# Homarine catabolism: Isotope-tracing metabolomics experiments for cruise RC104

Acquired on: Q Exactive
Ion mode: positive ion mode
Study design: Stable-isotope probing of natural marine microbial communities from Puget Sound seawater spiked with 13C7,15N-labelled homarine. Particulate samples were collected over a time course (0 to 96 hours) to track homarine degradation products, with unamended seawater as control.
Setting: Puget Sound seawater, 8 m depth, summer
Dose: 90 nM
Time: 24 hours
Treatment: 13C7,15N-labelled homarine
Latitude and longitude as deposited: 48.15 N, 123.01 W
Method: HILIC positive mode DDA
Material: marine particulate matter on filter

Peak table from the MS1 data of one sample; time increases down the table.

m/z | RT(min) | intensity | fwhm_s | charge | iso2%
89.0795 | 4.38 | 8.0e3 | 107 | - | -
226.0820 | 4.41 | 6.7e3 | 25 | - | -
117.1024 | 4.45 | 1.5e4 | 34 | - | -
146.0810 | 4.45 | 8.4e3 | 89 | - | -
213.0940 | 4.45 | 8.0e3 | 10 | - | -
137.9838 | 4.45 | 7.0e3 | 41 | - | -
144.1382 | 4.48 | 3.7e4 | 26 | - | -
102.1281 | 4.48 | 8.1e3 | 28 | - | -
258.1697 | 4.50 | 1.0e4 | 41 | - | -
170.0810 | 4.53 | 8.3e3 | 53 | - | -
272.1278 | 4.58 | 7.3e3 | 29 | - | -
215.0886 | 4.60 | 1.1e4 | 29 | - | -
83.0557 | 4.60 | 9.1e3 | 19 | - | -
211.1075 | 4.60 | 9.0e3 | 16 | - | -
137.0684 | 4.60 | 8.6e3 | 22 | - | -
164.1069 | 4.60 | 6.7e3 | 15 | - | -
216.0958 | 4.63 | 9.7e3 | 56 | - | -
148.0344 | 4.65 | 6.9e3 | 47 | - | -
84.0579 | 4.68 | 3.4e4 | 25 | - | -
80.9484 | 4.68 | 7.0e3 | 140 | - | -
115.0868 | 4.73 | 3.2e4 | 29 | - | -
170.0480 | 4.73 | 6.9e3 | 19 | - | -
112.0620 | 4.77 | 1.6e4 | 28 | - | -
344.2984 | 4.80 | 6.8e3 | 111 | - | -
83.0657 | 4.82 | 1.5e4 | 12 | - | -
125.0379 | 4.85 | 1.6e4 | 17 | - | -
396.3943 | 4.85 | 6.9e3 | 158 | - | -
120.1020 | 4.87 | 2.2e4 | 25 | - | -
277.1149 | 4.87 | 7.7e3 | 30 | - | -
420.3313 | 4.87 | 7.4e3 | 149 | - | -
294.2060 | 4.87 | 7.3e3 | 15 | - | -
276.1180 | 4.90 | 1.4e4 | 29 | - | -
274.1049 | 4.90 | 1.3e4 | 25 | - | -
134.1176 | 4.90 | 1.0e4 | 26 | - | -
283.1225 | 4.90 | 6.8e3 | 28 | - | -
84.0579 | 4.92 | 3.8e4 | 10 | - | -
83.0561 | 4.92 | 2.0e4 | 13 | - | -
272.0982 | 4.92 | 1.0e4 | 32 | - | -
271.1137 | 4.94 | 1.5e4 | 32 | - | -
273.1015 | 4.94 | 1.2e4 | 22 | - | -
259.1649 | 4.94 | 1.1e4 | 27 | - | -
272.1171 | 4.94 | 9.5e3 | 29 | - | -
521.3579 | 4.94 | 7.6e3 | 47 | - | -
271.1074 | 4.97 | 3.6e4 | 27 | - | -
274.1174 | 4.97 | 1.7e4 | 28 | - | -
208.9182 | 4.97 | 1.5e4 | 38 | - | -
479.1914 | 4.97 | 7.7e3 | 29 | - | -
272.1045 | 4.99 | 3.5e4 | 32 | - | -
271.1011 | 4.99 | 3.2e4 | 27 | - | -
273.1078 | 4.99 | 3.0e4 | 29 | - | -
274.1112 | 4.99 | 2.7e4 | 35 | - | -
273.1140 | 4.99 | 2.4e4 | 29 | - | -
129.1022 | 4.99 | 2.0e4 | 33 | - | -
209.0518 | 4.99 | 1.5e4 | 51 | - | -
174.1851 | 4.99 | 9.0e3 | 47 | - | -
275.1208 | 4.99 | 8.9e3 | 35 | - | -
362.8990 | 4.99 | 8.6e3 | 48 | - | -
216.0200 | 4.99 | 8.2e3 | 53 | - | -
277.1213 | 4.99 | 7.1e3 | 32 | - | -
275.1144 | 5.02 | 1.9e4 | 30 | - | -
232.1541 | 5.02 | 1.4e4 | 35 | - | -
275.1082 | 5.02 | 1.2e4 | 23 | - | -
293.8954 | 5.02 | 9.9e3 | 28 | - | -
215.0888 | 5.02 | 9.3e3 | 16 | - | -
213.0941 | 5.02 | 8.3e3 | 41 | - | -
187.1440 | 5.02 | 7.9e3 | 106 | - | -
273.1204 | 5.02 | 7.8e3 | 32 | - | -
272.1107 | 5.04 | 2.6e4 | 29 | - | -
136.0719 | 5.04 | 2.2e4 | 10 | - | -
276.1116 | 5.04 | 1.1e4 | 25 | - | -
172.1523 | 5.04 | 1.0e4 | 73 | - | -
211.1691 | 5.04 | 7.1e3 | 52 | - | -
123.9408 | 5.07 | 2.5e4 | 81 | - | -
141.1133 | 5.07 | 1.9e4 | 51 | - | -
257.2220 | 5.07 | 7.0e3 | 66 | - | -
82.8653 | 5.07 | 6.9e3 | 79 | - | -
300.1550 | 5.07 | 6.8e3 | 37 | - | -
167.1542 | 5.07 | 6.7e3 | 125 | - | -
84.0579 | 5.09 | 3.8e4 | 10 | - | -
300.9975 | 5.09 | 1.1e4 | 55 | - | -
136.4733 | 5.09 | 9.4e3 | 20 | - | -
215.0873 | 5.09 | 8.4e3 | 36 | - | -
192.9443 | 5.11 | 3.2e4 | 60 | - | -
131.0427 | 5.11 | 1.4e4 | 42 | - | -
141.0531 | 5.11 | 1.2e4 | 25 | - | -
104.1073 | 5.11 | 1.2e4 | 97 | - | -
145.0603 | 5.11 | 9.2e3 | 29 | - | -
126.0914 | 5.11 | 7.4e3 | 32 | - | -
102.1280 | 5.11 | 7.0e3 | 49 | - | -
349.1438 | 5.14 | 1.9e4 | 26 | - | -
160.0617 | 5.14 | 1.4e4 | 28 | - | -
324.0734 | 5.14 | 6.8e3 | 38 | - | -
143.0599 | 5.16 | 1.1e4 | 34 | - | -
158.0437 | 5.16 | 8.7e3 | 10 | - | -
109.0512 | 5.16 | 7.3e3 | 19 | - | -
140.0687 | 5.18 | 3.8e4 | 25 | - | -
119.0354 | 5.18 | 3.1e4 | 29 | - | -
146.0636 | 5.18 | 2.7e4 | 35 | - | -
347.1492 | 5.18 | 1.3e4 | 25 | - | -
135.6520 | 5.18 | 1.0e4 | 28 | - | -
374.1930 | 5.18 | 7.5e3 | 13 | - | -
141.0720 | 5.21 | 1.9e4 | 26 | - | -
144.0632 | 5.21 | 1.2e4 | 26 | - | -
142.0566 | 5.21 | 1.2e4 | 22 | - | -
215.0889 | 5.21 | 1.1e4 | 35 | - | -
144.0654 | 5.21 | 7.6e3 | 31 | - | -
124.0437 | 5.21 | 7.1e3 | 76 | - | -
136.0325 | 5.21 | 7.0e3 | 26 | - | -
142.0692 | 5.24 | 3.4e4 | 25 | - | -
94.5471 | 5.24 | 9.1e3 | 66 | - | -
83.0561 | 5.26 | 2.7e4 | 31 | - | -
404.0317 | 5.26 | 1.3e4 | 64 | - | -
213.0943 | 5.26 | 7.7e3 | 13 | - | -
175.1076 | 5.26 | 7.4e3 | 48 | - | -
84.0579 | 5.28 | 4.0e4 | 22 | - | -
230.0592 | 5.28 | 1.0e4 | 36 | - | -
158.0963 | 5.28 | 9.1e3 | 135 | - | -
243.1371 | 5.28 | 9.1e3 | 26 | - | -
189.1045 | 5.28 | 6.9e3 | 20 | - | -
190.1016 | 5.31 | 3.8e4 | 31 | - | -
83.0658 | 5.31 | 2.4e4 | 42 | - | -
136.0719 | 5.31 | 2.4e4 | 12 | - | -
68.0501 | 5.31 | 8.1e3 | 38 | - | -
189.0982 | 5.33 | 1.1e4 | 32 | - | -
231.0837 | 5.36 | 9.0e3 | 25 | - | -
116.1071 | 5.41 | 1.9e4 | 32 | - | -
83.2571 | 5.41 | 6.7e3 | 33 | - | -
135.1015 | 5.43 | 1.0e4 | 125 | - | -
168.0687 | 5.43 | 8.8e3 | 16 | - | -
174.1124 | 5.43 | 6.9e3 | 73 | - | -
213.0936 | 5.48 | 7.3e3 | 12 | - | -
225.0292 | 5.48 | 6.9e3 | 42 | - | -
181.1626 | 5.50 | 8.3e3 | 79 | - | -
143.0813 | 5.53 | 9.9e3 | 30 | - | -
319.0542 | 5.55 | 2.8e4 | 81 | - | -
258.2788 | 5.55 | 9.5e3 | 14 | - | -
84.0579 | 5.57 | 4.3e4 | 7 | - | -
114.0664 | 5.57 | 2.9e4 | 29 | - | -
427.1076 | 5.57 | 9.2e3 | 60 | - | -
125.0903 | 5.60 | 7.3e3 | 24 | - | -
196.0827 | 5.62 | 2.3e4 | 12 | - | -
211.1075 | 5.62 | 1.3e4 | 38 | - | -
136.0214 | 5.62 | 9.0e3 | 13 | - | -
123.0935 | 5.62 | 7.1e3 | 13 | - | -
195.0877 | 5.64 | 1.2e4 | 15 | - | -
93.0218 | 5.64 | 1.1e4 | 203 | - | -
108.0577 | 5.64 | 1.0e4 | 72 | - | -
106.9718 | 5.64 | 7.7e3 | 15 | - | -
129.0659 | 5.64 | 7.6e3 | 41 | - | -
250.9875 | 5.64 | 7.3e3 | 71 | - | -
277.9216 | 5.67 | 1.8e4 | 58 | - | -
115.0867 | 5.67 | 8.0e3 | 11 | - | -
240.2319 | 5.67 | 7.7e3 | 159 | - | -
268.1539 | 5.67 | 7.6e3 | 48 | - | -
126.0775 | 5.67 | 7.1e3 | 31 | - | -
234.1333 | 5.67 | 7.0e3 | 11 | - | -
146.1074 | 5.69 | 2.2e4 | 8 | - | -
306.1807 | 5.69 | 9.8e3 | 11 | - | -
83.0748 | 5.69 | 7.1e3 | 101 | - | -
226.2103 | 5.69 | 6.9e3 | 9 | - | -
520.3546 | 5.71 | 2.5e4 | 15 | - | -
66.0345 | 5.71 | 2.1e4 | 36 | - | -
384.4024 | 5.71 | 1.6e4 | 42 | - | -
138.4752 | 5.71 | 1.6e4 | 8 | - | -
95.0495 | 5.71 | 1.2e4 | 68 | - | -
176.1433 | 5.71 | 1.1e4 | 201 | - | -
138.0846 | 5.71 | 1.1e4 | 8 | - | -
278.2023 | 5.71 | 1.0e4 | 6 | - | -
400.2436 | 5.71 | 9.6e3 | 67 | - | -
367.3314 | 5.71 | 8.7e3 | 73 | - | -
151.0115 | 5.71 | 8.1e3 | 41 | - | -
88.1125 | 5.71 | 7.7e3 | 197 | - | -
340.2670 | 5.73 | 4.3e4 | 39 | - | -
145.6194 | 5.73 | 3.7e4 | 10 | - | -
148.9933 | 5.73 | 3.4e4 | 81 | - | -
146.5330 | 5.73 | 3.2e4 | 9 | - | -
536.1649 | 5.73 | 1.4e4 | 67 | - | -
147.9590 | 5.73 | 1.2e4 | 21 | - | -
229.1989 | 5.73 | 1.0e4 | 38 | - | -
313.1430 | 5.73 | 1.0e4 | 96 | - | -
145.5251 | 5.73 | 1.0e4 | 12 | - | -
312.2291 | 5.73 | 8.4e3 | 61 | - | -
210.1334 | 5.73 | 7.6e3 | 9 | - | -
304.2479 | 5.73 | 7.2e3 | 15 | - | -
220.1176 | 5.75 | 1.4e4 | 31 | - | -
213.1465 | 5.75 | 1.3e4 | 19 | - | -
475.2965 | 5.75 | 1.3e4 | 28 | - | -
131.1623 | 5.75 | 8.5e3 | 12 | - | -
289.1753 | 5.75 | 7.7e3 | 58 | - | -
63.0641 | 5.75 | 7.5e3 | 8 | - | -
233.9144 | 5.77 | 1.4e4 | 9 | - | -
165.1385 | 5.77 | 1.4e4 | 23 | - | -
245.0950 | 5.77 | 8.7e3 | 8 | - | -
262.1433 | 5.79 | 1.5e4 | 8 | - | -
165.0701 | 5.79 | 1.3e4 | 19 | - | -
73.0847 | 5.82 | 1.4e4 | 16 | - | -
187.1262 | 5.82 | 1.2e4 | 21 | - | -
117.0659 | 5.82 | 1.2e4 | 12 | - | -
111.0393 | 5.82 | 1.2e4 | 13 | - | -
164.1361 | 5.84 | 1.9e4 | 34 | - | -
166.0722 | 5.84 | 1.9e4 | 19 | - | -
215.0889 | 5.84 | 1.7e4 | 8 | - | -
144.9274 | 5.86 | 2.8e4 | 18 | - | -
146.0503 | 5.86 | 1.4e4 | 8 | - | -
428.2751 | 5.86 | 1.3e4 | 192 | - | -
217.1585 | 5.86 | 1.0e4 | 32 | - | -
196.0826 | 5.89 | 3.0e4 | 18 | - | -
153.0505 | 5.89 | 2.1e4 | 10 | - | -
315.3001 | 5.89 | 1.5e4 | 28 | - | -
275.1751 | 5.89 | 1.5e4 | 14 | - | -
104.0372 | 5.89 | 1.4e4 | 11 | - | -
192.0090 | 5.89 | 1.1e4 | 12 | - | -
78.9562 | 5.91 | 2.0e4 | 12 | - | -
196.0036 | 5.91 | 1.9e4 | 6 | - | -
436.3414 | 5.91 | 1.6e4 | 25 | - | -
140.0105 | 5.91 | 1.4e4 | 18 | - | -
117.1024 | 5.91 | 1.2e4 | 19 | - | -
176.0350 | 5.92 | 4.1e4 | 26 | - | -
84.0480 | 5.92 | 3.1e4 | 14 | - | -
235.0801 | 5.92 | 1.8e4 | 17 | - | -
65.0267 | 5.94 | 9.1e3 | 95 | - | -
155.0565 | 5.99 | 1.9e4 | 20 | - | -
243.2064 | 5.99 | 1.9e4 | 35 | - | -
60.0578 | 5.99 | 1.4e4 | 27 | - | -
137.9693 | 6.01 | 3.3e4 | 10 | - | -
273.2533 | 6.01 | 2.4e4 | 26 | - | -
84.0480 | 6.03 | 3.7e4 | 6 | - | -
126.0662 | 6.03 | 3.5e4 | 35 | - | -
103.0545 | 6.03 | 3.5e4 | 36 | - | -
99.0823 | 6.03 | 2.8e4 | 26 | - | -
215.0892 | 6.03 | 1.9e4 | 21 | - | -
91.0421 | 6.05 | 4.1e4 | 14 | - | -
124.0411 | 6.05 | 2.9e4 | 47 | - | -
60.0451 | 6.05 | 2.9e4 | 34 | - | -
121.0842 | 6.07 | 3.5e4 | 35 | - | -
202.1280 | 6.07 | 3.3e4 | 24 | - | -
219.0795 | 6.07 | 2.5e4 | 22 | - | -
147.0824 | 6.09 | 4.4e4 | 23 | - | -
78.0344 | 6.09 | 1.9e4 | 22 | - | -
123.6583 | 6.09 | 1.9e4 | 29 | - | -
196.0038 | 6.11 | 3.1e4 | 22 | - | -
110.0602 | 6.11 | 2.4e4 | 23 | - | -
123.6136 | 6.11 | 1.7e4 | 15 | - | -
146.0537 | 6.13 | 4.0e4 | 12 | - | -
167.0540 | 6.13 | 3.6e4 | 24 | - | -
290.1397 | 6.13 | 3.5e4 | 14 | - | -
146.0483 | 6.13 | 2.7e4 | 18 | - | -
202.1217 | 6.15 | 4.6e4 | 22 | - | -
285.1998 | 6.15 | 3.7e4 | 122 | - | -
145.1042 | 6.15 | 2.5e4 | 25 | - | -
85.0559 | 6.15 | 2.3e4 | 30 | - | -
138.0849 | 6.17 | 4.0e4 | 16 | - | -
138.1402 | 6.17 | 4.0e4 | 25 | - | -
138.0725 | 6.17 | 3.1e4 | 10 | - | -
225.9365 | 6.17 | 2.3e4 | 31 | - | -
99.0759 | 6.20 | 4.6e4 | 20 | - | -
124.0772 | 6.20 | 4.5e4 | 17 | - | -
93.0577 | 6.20 | 3.8e4 | 22 | - | -
146.0986 | 6.20 | 3.6e4 | 9 | - | -
137.9697 | 6.20 | 3.5e4 | 7 | - | -
146.0518 | 6.20 | 3.0e4 | 20 | - | -
144.6213 | 6.20 | 3.0e4 | 17 | - | -
290.2685 | 6.20 | 2.2e4 | 13 | - | -
60.0578 | 6.20 | 2.0e4 | 22 | - | -
146.0466 | 6.22 | 3.3e4 | 21 | - | -
146.1028 | 6.22 | 3.2e4 | 23 | - | -
95.0554 | 6.22 | 3.1e4 | 23 | - | -
253.0929 | 6.22 | 2.8e4 | 15 | - | -
139.1227 | 6.22 | 2.5e4 | 53 | - | -
138.0792 | 6.22 | 2.4e4 | 12 | - | -
145.9105 | 6.24 | 4.2e4 | 25 | - | -
138.0254 | 6.24 | 3.7e4 | 8 | - | -
235.0801 | 6.24 | 2.1e4 | 13 | - | -
146.1040 | 6.24 | 2.1e4 | 11 | - | -
200.0487 | 6.24 | 2.0e4 | 25 | - | -
179.1622 | 6.24 | 1.9e4 | 55 | - | -
80.0500 | 6.24 | 1.8e4 | 13 | - | -
86.0844 | 6.24 | 1.6e4 | 10 | - | -
436.3415 | 6.24 | 1.5e4 | 23 | - | -
261.1206 | 6.26 | 3.0e4 | 78 | - | -
145.5251 | 6.26 | 2.8e4 | 16 | - | -
243.2064 | 6.26 | 1.8e4 | 36 | - | -
141.0641 | 6.26 | 1.6e4 | 11 | - | -
158.1173 | 6.29 | 4.0e4 | 21 | - | -
220.1694 | 6.29 | 1.7e4 | 22 | - | -
289.0401 | 6.29 | 1.6e4 | 10 | - | -
67.0423 | 6.31 | 2.8e4 | 62 | - | -
167.0832 | 6.31 | 2.3e4 | 14 | - | -
133.0635 | 6.31 | 2.2e4 | 22 | - | -
125.0710 | 6.31 | 1.4e4 | 14 | - | -
213.0942 | 6.31 | 1.4e4 | 14 | - | -
298.1505 | 6.32 | 3.1e4 | 10 | - | -
371.3263 | 6.32 | 2.0e4 | 13 | - | -
240.1420 | 6.34 | 3.8e4 | 186 | - | -
275.0746 | 6.34 | 2.2e4 | 16 | - | -
165.0756 | 6.34 | 1.5e4 | 13 | - | -
99.0920 | 6.34 | 9.8e3 | 32 | - | -
136.0213 | 6.34 | 9.4e3 | 15 | - | -
343.2951 | 6.37 | 3.8e4 | 47 | - | -
82.0531 | 6.37 | 1.8e4 | 75 | - | -
144.1382 | 6.37 | 1.6e4 | 15 | - | -
68.0501 | 6.37 | 1.1e4 | 13 | - | -
193.1334 | 6.39 | 1.7e4 | 14 | - | -
234.1850 | 6.39 | 1.7e4 | 12 | - | -
256.0587 | 6.39 | 1.3e4 | 76 | - | -
121.0779 | 6.39 | 1.2e4 | 17 | - | -
216.0663 | 6.39 | 9.9e3 | 25 | - | -
128.1310 | 6.41 | 4.3e4 | 31 | - | -
69.0454 | 6.41 | 3.6e4 | 158 | - | -
161.0959 | 6.41 | 3.4e4 | 85 | - | -
246.1446 | 6.41 | 1.9e4 | 47 | - | -
117.1024 | 6.41 | 1.6e4 | 23 | - | -
146.0963 | 6.41 | 1.3e4 | 8 | - | -
91.0421 | 6.41 | 1.2e4 | 25 | - | -
146.0527 | 6.41 | 1.2e4 | 9 | - | -
73.5323 | 6.41 | 1.0e4 | 20 | - | -
61.0403 | 6.43 | 4.3e4 | 30 | - | -
182.1021 | 6.43 | 3.1e4 | 20 | - | -
324.2165 | 6.43 | 1.9e4 | 12 | - | -
104.0372 | 6.43 | 1.2e4 | 58 | - | -
124.0769 | 6.43 | 1.2e4 | 7 | - | -
216.0934 | 6.43 | 1.2e4 | 8 | - | -
332.1851 | 6.43 | 1.1e4 | 42 | - | -
170.0931 | 6.43 | 1.1e4 | 11 | - | -
215.0890 | 6.46 | 1.7e4 | 16 | - | -
131.1179 | 6.46 | 1.5e4 | 59 | - | -
228.2320 | 6.46 | 1.3e4 | 41 | - | -
475.2964 | 6.46 | 1.2e4 | 15 | - | -
128.0707 | 6.48 | 1.4e4 | 8 | - | -
60.0581 | 6.48 | 1.4e4 | 26 | - | -
244.1906 | 6.48 | 1.0e4 | 22 | - | -
226.1799 | 6.50 | 1.6e4 | 41 | - | -
256.2632 | 6.50 | 1.5e4 | 30 | - | -
172.0966 | 6.50 | 1.2e4 | 81 | - | -
63.0641 | 6.50 | 1.2e4 | 9 | - | -
151.0864 | 6.50 | 1.1e4 | 22 | - | -
142.0862 | 6.50 | 1.0e4 | 53 | - | -
112.0871 | 6.53 | 1.6e4 | 74 | - | -
223.0958 | 6.53 | 1.2e4 | 71 | - | -
103.0505 | 6.53 | 1.1e4 | 18 | - | -
258.2788 | 6.53 | 9.6e3 | 26 | - | -
138.9687 | 6.53 | 7.8e3 | 22 | - | -
188.1279 | 6.53 | 6.7e3 | 38 | - | -
189.1231 | 6.53 | 6.7e3 | 11 | - | -
192.1228 | 6.54 | 1.1e4 | 19 | - | -
107.0494 | 6.54 | 1.1e4 | 13 | - | -
172.1523 | 6.54 | 9.9e3 | 48 | - | -
182.1174 | 6.54 | 9.6e3 | 20 | - | -
262.1434 | 6.54 | 8.5e3 | 24 | - | -
181.1625 | 6.54 | 7.5e3 | 15 | - | -
319.0542 | 6.56 | 1.6e4 | 62 | - | -
358.2332 | 6.56 | 1.1e4 | 26 | - | -
95.0859 | 6.56 | 9.5e3 | 13 | - | -
89.0602 | 6.56 | 9.4e3 | 73 | - | -
158.1538 | 6.56 | 8.5e3 | 52 | - | -
212.0739 | 6.56 | 7.8e3 | 23 | - | -
94.5470 | 6.59 | 1.3e4 | 19 | - | -
399.3576 | 6.59 | 7.9e3 | 19 | - | -
145.9105 | 6.59 | 7.3e3 | 6 | - | -
126.0913 | 6.59 | 6.9e3 | 35 | - | -
190.0497 | 6.59 | 6.9e3 | 7 | - | -
141.0657 | 6.61 | 1.6e4 | 25 | - | -
536.1647 | 6.61 | 1.4e4 | 27 | - | -
313.1754 | 6.61 | 1.3e4 | 20 | - | -
187.1262 | 6.61 | 9.6e3 | 15 | - | -
84.0579 | 6.63 | 3.3e4 | 5 | - | -
83.0557 | 6.63 | 1.3e4 | 26 | - | -
110.0603 | 6.63 | 1.2e4 | 22 | - | -
149.1157 | 6.63 | 7.8e3 | 17 | - | -
218.1385 | 6.65 | 2.0e4 | 35 | - | -
138.0659 | 6.65 | 1.9e4 | 13 | - | -
233.9145 | 6.65 | 1.1e4 | 12 | - | -
148.0391 | 6.65 | 1.1e4 | 29 | - | -
162.1119 | 6.65 | 9.3e3 | 19 | - | -
179.0636 | 6.65 | 8.6e3 | 51 | - | -
126.0775 | 6.65 | 8.4e3 | 23 | - | -
304.2479 | 6.65 | 7.8e3 | 14 | - | -
109.1014 | 6.65 | 7.6e3 | 73 | - | -
168.1229 | 6.68 | 9.7e3 | 18 | - | -
83.2571 | 6.68 | 6.8e3 | 20 | - | -
242.1577 | 6.68 | 6.7e3 | 40 | - | -
106.9718 | 6.70 | 1.4e4 | 78 | - | -
137.1072 | 6.70 | 1.3e4 | 49 | - | -
140.1068 | 6.70 | 7.9e3 | 40 | - | -
84.0579 | 6.73 | 3.0e4 | 7 | - | -
268.1038 | 6.73 | 1.6e4 | 9 | - | -
202.1799 | 6.73 | 1.1e4 | 8 | - | -
316.1879 | 6.78 | 7.9e3 | 65 | - | -
156.1018 | 6.78 | 6.8e3 | 25 | - | -
223.0339 | 6.79 | 9.9e3 | 32 | - | -
112.0759 | 6.79 | 9.2e3 | 74 | - | -
227.1023 | 6.82 | 2.6e4 | 18 | - | -
246.2424 | 6.82 | 7.2e3 | 17 | - | -
222.1122 | 6.82 | 6.7e3 | 38 | - | -
98.9845 | 6.84 | 2.6e4 | 71 | - | -
83.0660 | 6.84 | 1.0e4 | 22 | - | -
143.0482 | 6.84 | 8.1e3 | 24 | - | -
245.0159 | 6.84 | 7.0e3 | 30 | - | -
330.2634 | 6.84 | 7.0e3 | 53 | - | -
84.0579 | 6.89 | 3.4e4 | 12 | - | -
